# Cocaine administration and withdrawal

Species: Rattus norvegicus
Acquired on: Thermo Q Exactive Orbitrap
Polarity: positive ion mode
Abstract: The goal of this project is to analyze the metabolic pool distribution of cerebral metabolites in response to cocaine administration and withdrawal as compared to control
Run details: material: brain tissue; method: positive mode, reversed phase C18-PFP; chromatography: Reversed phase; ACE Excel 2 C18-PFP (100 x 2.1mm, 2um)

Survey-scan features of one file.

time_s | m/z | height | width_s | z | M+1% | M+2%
308 | 324.4 | 1.3e6 | 2 | 1 | 23 | 3
308 | 323.4 | 1.9e5 | 2 | - | - | -
308 | 346.3 | 1.4e5 | 3 | - | - | -
309 | 196.8 | 1.3e5 | 17 | - | - | -
310 | 87.1 | 3.9e5 | 30 | 1 | 8 | -
310 | 332.0 | 2.7e5 | 2 | 1 | 19 | -
310 | 337.3 | 1.6e5 | 2 | 1 | 24 | -
310 | 200.9 | 1.1e5 | 13 | - | - | -
310 | 426.2 | 1.2e5 | 2 | 1 | 30 | -
310 | 612.2 | 1.1e5 | 2 | 1 | 43 | 28
314 | 378.2 | 1.1e7 | 3 | 1 | 20 | 3
314 | 361.1 | 3.1e6 | 3 | 1 | 20 | 3
314 | 383.4 | 1.2e6 | 3 | 1 | 20 | 5
314 | 330.0 | 2.7e5 | 3 | 1 | 20 | -
314 | 335.2 | 1.4e5 | 3 | 1 | 19 | -
314 | 313.1 | 1.2e5 | 3 | - | - | -
315 | 279.0 | 3.2e5 | 3 | 1 | 18 | -
315 | 334.1 | 1.5e5 | 2 | - | - | -
317 | 186.1 | 1.3e5 | 6 | - | - | -
318 | 290.1 | 1.2e5 | 3 | 1 | 33 | 23
319 | 206.2 | 1.4e5 | 2 | 1 | 24 | -
319 | 667.2 | 2.7e5 | 6 | - | - | -
321 | 533.4 | 1.1e5 | 3 | - | - | -
321 | 450.2 | 1.8e7 | 2 | 1 | 23 | 4
321 | 433.1 | 4.8e6 | 2 | 1 | 21 | 4
321 | 455.4 | 3.6e6 | 2 | 1 | 24 | 5
321 | 522.1 | 2.2e5 | 2 | 1 | 36 | -
321 | 492.1 | 2.1e5 | 3 | 1 | 34 | -
321 | 236.4 | 1.7e5 | 2 | 1 | 28 | 12
321 | 534.2 | 1.1e5 | 3 | - | - | -
322 | 535.3 | 1.1e5 | 2 | 1 | 43 | -
327 | 394.2 | 1.7e5 | 2 | 1 | 29 | -
327 | 504.6 | 3.6e5 | 3 | - | - | -
327 | 564.1 | 1.7e5 | 3 | 1 | 43 | 28
327 | 522.3 | 1.3e7 | 3 | 1 | 27 | 6
327 | 527.4 | 2.7e6 | 3 | 1 | 29 | 6
327 | 505.2 | 2.7e6 | 3 | 1 | 29 | 6
327 | 281.3 | 1.4e5 | 3 | - | - | -
327 | 272.4 | 1.2e5 | 2 | 1 | 29 | -
327 | 280.3 | 1.2e5 | 2 | - | - | -
328 | 370.3 | 1.7e5 | 3 | 1 | 40 | -
328 | 605.7 | 1.2e5 | 2 | 1 | 54 | -
330 | 346.2 | 1.4e5 | 2 | 1 | 32 | -
330 | 186.2 | 1.3e5 | 27 | - | - | -
331 | 665.4 | 1.7e5 | 3 | - | - | -
331 | 198.2 | 1.4e5 | 9 | - | - | -
332 | 396.2 | 3.6e5 | 2 | 1 | 19 | -
332 | 401.4 | 1.3e5 | 2 | 1 | 39 | -
333 | 577.2 | 1.4e6 | 2 | 1 | 33 | 7
333 | 576.6 | 2.3e5 | 2 | - | - | -
333 | 480.3 | 1.6e5 | 2 | 1 | 30 | -
333 | 320.2 | 1.4e5 | 2 | 1 | 29 | -
333 | 594.3 | 1.1e7 | 2 | 1 | 31 | 7
333 | 599.6 | 2.3e6 | 2 | 1 | 35 | 7
333 | 372.2 | 3.3e5 | 2 | 1 | 23 | -
333 | 636.2 | 1.5e5 | 2 | 1 | 39 | 27
333 | 377.4 | 1.1e5 | 2 | - | - | -
335 | 96.9 | 3.7e5 | 6 | - | - | -
335 | 665.5 | 2.0e5 | 4 | - | - | -
338 | 666.3 | 4.8e6 | 3 | 1 | 42 | 11
338 | 671.6 | 1.6e6 | 2 | 1 | 41 | 9
338 | 649.3 | 5.8e5 | 3 | 1 | 38 | 10
338 | 648.6 | 1.6e5 | 3 | - | - | -
338 | 348.2 | 1.4e5 | 3 | 1 | 36 | -
338 | 353.4 | 1.4e5 | 2 | 1 | 28 | 17
341 | 374.1 | 6.4e5 | 2 | 1 | 22 | -
341 | 379.4 | 2.4e5 | 2 | 1 | 23 | -
343 | 743.7 | 2.2e5 | 2 | 1 | 36 | 11
344 | 738.4 | 1.1e6 | 2 | 1 | 43 | 11
344 | 378.3 | 3.2e5 | 2 | - | - | -
344 | 721.2 | 1.5e5 | 2 | 1 | 50 | 16
344 | 381.0 | 1.3e5 | 2 | - | - | -
348 | 161.0 | 1.8e5 | 28 | - | - | -
348 | 872.5 | 2.5e5 | 21 | 1 | 61 | 25
349 | 810.4 | 1.9e5 | 3 | 1 | 40 | 15
350 | 414.4 | 1.2e5 | 3 | - | - | -
351 | 369.4 | 4.4e5 | 4 | 1 | 38 | 24
351 | 898.5 | 2.9e5 | 13 | 1 | 50 | -
351 | 391.2 | 1.5e5 | 3 | 1 | 30 | -
351 | 413.3 | 1.1e5 | 3 | - | - | -
351 | 381.4 | 1.5e5 | 3 | 1 | 29 | 18
351 | 738.4 | 1.5e5 | 3 | - | - | -
351 | 359.2 | 1.2e5 | 2 | 1 | 28 | -
352 | 376.2 | 6.1e5 | 3 | 1 | 23 | -
352 | 388.0 | 2.0e5 | 3 | 1 | 28 | -
356 | 417.4 | 8.6e5 | 4 | 1 | 24 | 5
356 | 411.6 | 1.2e6 | 4 | - | - | -
356 | 412.9 | 1.9e5 | 4 | 1 | 29 | -
356 | 603.5 | 1.2e5 | 3 | - | - | -
356 | 811.0 | 1.0e7 | 3 | 1 | 37 | 14
356 | 395.2 | 9.0e6 | 3 | 1 | 25 | 4
356 | 454.0 | 4.0e5 | 5 | 1 | 33 | 11
356 | 809.2 | 3.7e5 | 2 | - | - | -
357 | 806.1 | 1.4e7 | 4 | - | - | -
357 | 804.7 | 7.7e6 | 4 | - | - | -
357 | 621.3 | 5.4e5 | 2 | 1 | 26 | -
357 | 495.9 | 1.4e5 | 5 | 1 | 42 | -
357 | 810.2 | 1.4e6 | 4 | - | - | -
357 | 410.4 | 2.5e5 | 4 | - | - | -
357 | 265.0 | 1.1e5 | 3 | - | - | -
